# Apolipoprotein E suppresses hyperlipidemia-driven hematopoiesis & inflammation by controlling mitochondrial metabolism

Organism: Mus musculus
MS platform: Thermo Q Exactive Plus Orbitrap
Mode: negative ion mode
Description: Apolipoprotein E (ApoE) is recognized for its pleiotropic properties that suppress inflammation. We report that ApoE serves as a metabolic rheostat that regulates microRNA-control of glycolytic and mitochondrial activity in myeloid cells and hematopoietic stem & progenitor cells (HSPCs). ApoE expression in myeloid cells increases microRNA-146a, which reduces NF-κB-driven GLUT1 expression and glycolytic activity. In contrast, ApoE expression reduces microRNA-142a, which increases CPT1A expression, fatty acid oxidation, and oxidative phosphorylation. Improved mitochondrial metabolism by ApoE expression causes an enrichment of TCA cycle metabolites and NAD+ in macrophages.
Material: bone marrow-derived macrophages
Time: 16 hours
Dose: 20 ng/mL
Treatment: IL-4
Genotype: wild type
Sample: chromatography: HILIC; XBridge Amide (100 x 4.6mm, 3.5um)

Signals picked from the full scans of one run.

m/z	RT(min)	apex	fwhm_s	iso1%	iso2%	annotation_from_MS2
742.0539	11.07	3.2e6	13	20	7
141.0245	11.07	2.7e6	145	-	-
128.0355	11.07	2.3e6	15	-	-	C5H6NO3-
141.0786	11.07	2.0e6	8	-	-
146.0460	11.10	3.1e7	13	6	1
250.0312	11.10	1.4e7	11	7	1
332.0345	11.10	8.0e6	13	12	2
168.0281	11.10	7.5e6	11	5	-
578.0450	11.10	6.2e6	13	15	-
414.0379	11.10	6.1e6	13	11	-
141.1909	11.15	2.7e6	16	-	-
141.0631	11.15	2.1e6	11	-	-
141.0115	11.24	5.9e6	33	-	-
140.9721	11.24	2.1e6	18	-	-
140.8442	11.24	1.8e6	11	-	-
141.1920	11.26	4.0e6	8	-	-
60.0172	11.26	3.8e6	11	-	-
141.0119	11.26	3.5e6	21	-	-
140.9554	11.29	2.0e6	16	-	-
482.0251	11.32	2.3e6	10	16	-
564.0295	11.32	1.7e6	8	14	-
141.0614	11.32	1.7e6	11	-	-
318.0189	11.35	6.7e6	11	8	3
60.0171	11.35	4.2e6	13	-	-
400.0222	11.35	4.0e6	10	11	-
236.9994	11.35	1.6e6	10	-	-
239.0775	11.37	2.3e7	13	8	1
236.0155	11.37	1.5e7	10	6	1
179.0564	11.37	1.3e7	13	5	-
214.0336	11.37	1.3e7	10	5	2
133.0145	11.37	1.0e7	10	4	-
119.0172	11.37	5.5e6	30	-	-
265.0752	11.37	4.5e6	25	-	-
301.0520	11.37	3.4e6	20	6	36
287.0500	11.37	1.9e6	8	10	-
309.0321	11.37	1.8e6	8	-	-
154.0123	11.37	1.5e6	10	-	-
331.0141	11.37	1.4e6	8	10	-
141.1912	11.37	1.4e6	15	-	-
132.0305	11.40	8.5e7	10	4	1	C4H7NO4 [M-H]-
179.0385	11.40	7.0e6	30	5	3
221.0310	11.40	2.8e6	18	4	-
215.0329	11.40	1.8e6	10	14	32
154.0625	11.40	1.6e6	12	8	-	C6H8N3O2-
155.0020	11.43	8.1e6	12	-	-
88.0407	11.43	5.7e6	12	3	-
112.0518	11.43	1.5e6	93	-	-
156.9911	11.59	6.1e6	21	-	-
60.0172	11.62	4.2e6	10	1	-
112.0518	11.62	1.4e6	17	-	-
60.0171	11.68	4.3e6	12	1	-
116.0719	11.68	2.2e6	86	-	-	C5H10NO2-
247.0938	11.68	1.5e6	8	11	-
321.1310	11.70	1.4e6	13	13	-
89.0248	11.73	6.4e6	12	-	-
60.0171	11.76	4.1e6	17	1	-
130.0876	11.79	4.1e6	99	-	-	C6H12NO2-
225.0996	11.79	1.6e6	13	8	-
89.0248	11.87	7.3e6	13	-	-
307.1152	11.87	5.4e6	13	11	2
171.0067	11.90	3.5e6	12	3	-	C3H8O6P-
128.0356	11.93	1.8e6	22	-	-
89.0248	11.98	7.5e6	20	-	-
156.9911	12.07	7.1e6	76	-	-
173.0045	12.10	2.6e6	20	3	34
65.0145	12.12	1.5e6	27	-	-
89.0248	12.18	7.6e6	46	-	-
323.0292	12.18	4.1e6	10	9	2
662.1049	12.18	3.7e6	10	25	5
172.9582	12.18	2.8e6	32	-	-
60.0171	12.21	4.1e6	14	1	-
133.0145	12.21	1.9e6	8	-	-	C4H5O5-
302.5340	12.21	1.5e6	8	21	-
606.0758	12.24	2.6e6	10	20	4
141.0171	12.32	9.0e7	27	-	-
173.0045	12.32	2.3e6	20	-	-
96.9600	12.49	1.0e7	5	-	-
88.0407	12.49	3.7e6	19	-	-
208.9348	12.49	3.5e6	10	-	-
194.9062	12.52	2.3e6	7	-	-
149.0093	12.52	2.1e6	5	-	-
219.0512	12.52	1.6e6	5	8	-
203.0564	12.52	1.6e6	5	-	-
223.0249	12.52	1.6e6	9	-	-
613.1438	12.52	1.5e6	10	25	5
134.8949	12.55	3.8e6	7	-	-
174.9377	12.58	7.3e6	9	-	-
178.9635	12.58	3.1e6	10	2	4
252.9150	12.58	3.0e6	7	-	-
216.9096	12.58	2.7e6	9	-	-
96.9601	12.61	8.0e7	10	0	4
194.9277	12.61	4.9e7	7	0	8
78.9593	12.63	5.5e6	5	-	-
307.9964	12.66	3.2e6	10	4	4
175.0251	12.72	1.3e8	10	7	1	Tricarballylic acid, C6H8O6 [M-H]-
210.0288	12.72	8.8e7	10	4	1
96.9696	12.72	9.3e6	10	-	-
232.0107	12.72	8.6e6	12	4	1
421.0651	12.72	7.6e6	8	8	2
192.0183	12.72	5.0e6	10	4	-
120.9810	12.72	2.1e6	10	-	-
443.0471	12.72	1.9e6	10	9	-
131.0352	12.72	1.6e6	12	5	-
189.0408	12.75	2.1e7	12	7	1
157.0144	12.75	1.2e7	10	6	1
191.0200	12.75	1.7e6	13	-	-
133.0145	12.77	1.7e7	18	4	1	Malic acid, C4H6O5 [M-H]-
60.0171	12.77	4.5e6	29	1	-
88.0407	12.77	3.6e6	18	-	-
225.0077	12.77	3.4e6	8	5	4
128.0355	12.77	1.8e6	37	-	-	C5H6NO3-
154.0277	12.80	3.5e6	13	3	-
117.0195	12.83	1.3e7	7	4	-
112.0518	12.83	8.4e6	40	5	-
161.0094	12.83	3.9e6	8	5	-
209.0094	12.83	3.4e6	8	8	-
565.0498	12.83	2.1e6	10	17	5	Uridine diphosphate glucose, C15H24N2O17P2 [M-H]-
142.0205	12.86	2.6e6	20	-	-
89.0247	12.88	6.9e6	7	-	-
60.0171	12.91	3.9e6	13	-	-
141.0171	12.94	6.2e7	92	4	-
88.0407	13.00	3.4e6	15	-	-
117.0195	13.08	6.3e6	19	-	-	C4H5O4-
222.0151	13.08	2.4e6	19	-	-
78.9594	13.08	2.3e6	8	-	-
131.0352	13.11	4.4e6	10	5	1
175.0250	13.11	2.6e6	10	6	-	C6H7O6-
140.0121	13.14	3.9e7	19	-	-
60.0171	13.19	3.9e6	15	-	-
130.0875	13.19	3.8e6	338	-	-	C6H12NO2-
426.0229	13.22	1.9e6	15	11	2
205.0356	13.25	2.1e6	15	6	-
161.0457	13.28	1.4e6	10	6	-
88.0407	13.39	3.2e6	14	-	-
60.0171	13.59	3.9e6	15	-	-
191.0200	13.65	3.9e7	19	7	1	Citric acid, C6H8O7 [M-H]-
88.0407	13.68	3.1e6	17	-	-
128.0355	13.68	1.8e6	36	-	-	C5H6NO3-
60.0171	13.79	4.1e6	22	1	-
61.9883	13.79	1.5e6	63	-	-
242.0802	13.82	9.3e6	19	7	1	C7H17NO6P-
89.0248	13.82	6.7e6	7	-	-
168.0434	13.82	3.8e6	19	4	-
196.9764	13.87	2.7e6	10	3	4
89.0248	13.90	7.2e6	22	-	-
88.0407	13.93	3.1e6	24	-	-
116.0719	13.93	2.1e6	299	-	-	C5H10NO2-
89.0248	14.04	7.2e6	9	-	-
89.0248	14.10	8.0e6	19	-	-
156.9911	14.10	6.8e6	133	-	-
60.0171	14.10	4.0e6	22	-	-
96.9697	14.10	2.6e6	19	-	-
250.9818	14.10	1.4e6	43	-	-
60.0171	14.33	3.6e6	10	-	-
88.0407	14.33	2.9e6	47	-	-	C3H6NO2-
89.0248	14.36	6.8e6	9	-	-
60.0172	14.44	3.6e6	5	-	-
210.9318	14.53	2.6e6	66	-	-
60.0171	14.56	3.8e6	10	2	-
130.9575	14.56	1.4e6	152	-	-
131.0828	14.58	8.8e6	22	5	-
89.0248	14.58	7.2e6	10	-	-
133.0145	14.58	7.2e6	22	4	-	Malic acid, C4H6O5 [M-H]-
505.9890	14.58	6.1e6	22	13	3
201.0258	14.58	2.7e6	27	10	1
134.8949	14.58	1.5e6	20	-	-
191.0200	14.61	2.8e7	13	6	1	Citric acid, C6H8O7 [M-H]-
233.0305	14.61	1.9e6	10	9	-
173.1046	14.61	1.8e6	23	6	-
60.0171	14.69	4.0e6	8	-	-
208.9349	14.78	6.3e6	68	-	-
61.9883	14.80	1.6e6	30	-	-
145.0984	14.89	2.0e7	22	5	-
60.0171	14.97	3.9e6	28	-	-
267.0149	14.97	3.1e6	8	12	-
191.0200	15.00	2.1e7	10	6	1	Citric acid, C6H8O7 [M-H]-
305.0691	15.00	1.6e7	10	25	-
611.1483	15.00	9.5e6	10	24	9
196.9946	15.00	2.1e6	10	2	9
88.0407	15.05	2.6e6	7	-	-
128.0355	15.05	1.8e6	47	-	-	C5H6NO3-
89.0248	15.08	6.8e6	8	-	-
89.0248	15.22	7.0e6	20	-	-
88.0408	15.22	2.7e6	22	-	-
96.9697	15.22	2.2e6	12	-	-
128.0355	15.28	1.6e6	12	-	-	C5H6NO3-
60.0171	15.42	3.7e6	22	-	-
173.0045	15.42	2.4e6	89	-	-
482.9620	15.42	1.9e6	12	10	3
128.0355	15.42	1.8e6	109	-	-	C5H6NO3-
130.9575	15.42	1.6e6	145	-	-
61.9883	15.42	1.5e6	41	-	-
134.8949	15.42	1.4e6	10	-	-
60.0172	15.62	3.7e6	16	-	-
96.9697	15.62	1.9e6	10	-	-
89.0248	15.71	6.9e6	16	-	-
61.9883	15.71	1.5e6	28	-	-
60.0171	15.73	3.7e6	14	-	-
88.0408	15.76	2.5e6	19	-	-
89.0248	15.82	6.8e6	5	-	-
60.0172	15.85	3.7e6	9	-	-
60.0171	15.94	3.7e6	21	-	-
133.0145	15.94	1.6e6	14	-	-	Malic acid, C4H6O5 [M-H]-
88.0408	15.99	2.5e6	9	-	-
89.0248	16.02	7.0e6	14	-	-
96.9697	16.08	2.2e6	21	1	-
88.0408	16.17	2.3e6	16	-	-
89.0248	16.19	6.9e6	7	-	-	C3H5O3-
96.9697	16.19	2.2e6	7	-	-
133.0145	16.22	1.5e6	24	-	-	Malic acid, C4H6O5 [M-H]-
96.9697	16.34	2.2e6	9	-	-
88.0408	16.46	2.4e6	14	-	-
96.9697	16.46	2.1e6	7	-	-
88.0408	16.54	2.5e6	10	-	-
112.0518	16.54	1.4e6	54	-	-
89.0248	16.69	6.5e6	10	-	-
96.9697	16.72	2.2e6	14	-	-
60.0171	16.80	3.6e6	38	-	-
88.0408	16.86	2.3e6	14	-	-
60.0171	16.97	3.6e6	31	-	-
88.0408	17.03	2.2e6	7	-	-
89.0248	17.06	7.2e6	9	-	-
96.9697	17.09	2.3e6	14	-	-
61.9883	17.09	1.5e6	66	-	-
88.0408	17.26	2.4e6	29	-	-
128.0355	17.29	1.7e6	12	-	-
61.9883	17.35	1.7e6	10	-	-
119.0172	17.38	2.1e6	266	-	-
96.9697	17.41	2.2e6	35	-	-
88.0407	17.46	2.3e6	25	-	-
89.0248	17.52	6.7e6	7	-	-
60.0171	17.64	3.5e6	19	-	-
89.0248	17.73	6.6e6	14	-	-
96.9697	17.76	2.5e6	10	-	-
88.0407	17.76	2.3e6	10	-	-
60.0171	17.90	3.7e6	28	-	-
61.9883	17.90	2.0e6	33	-	-
89.0248	17.96	7.6e6	17	-	-
88.0407	18.08	2.3e6	17	-	-
89.0248	18.19	7.5e6	7	-	-
96.9697	18.28	2.5e6	31	-	-
61.9883	18.42	2.0e6	19	-	-
89.0248	18.45	8.0e6	12	-	-
89.0248	18.60	9.4e6	28	-	-
61.9883	18.60	2.0e6	9	-	-
61.9883	18.77	2.1e6	19	-	-
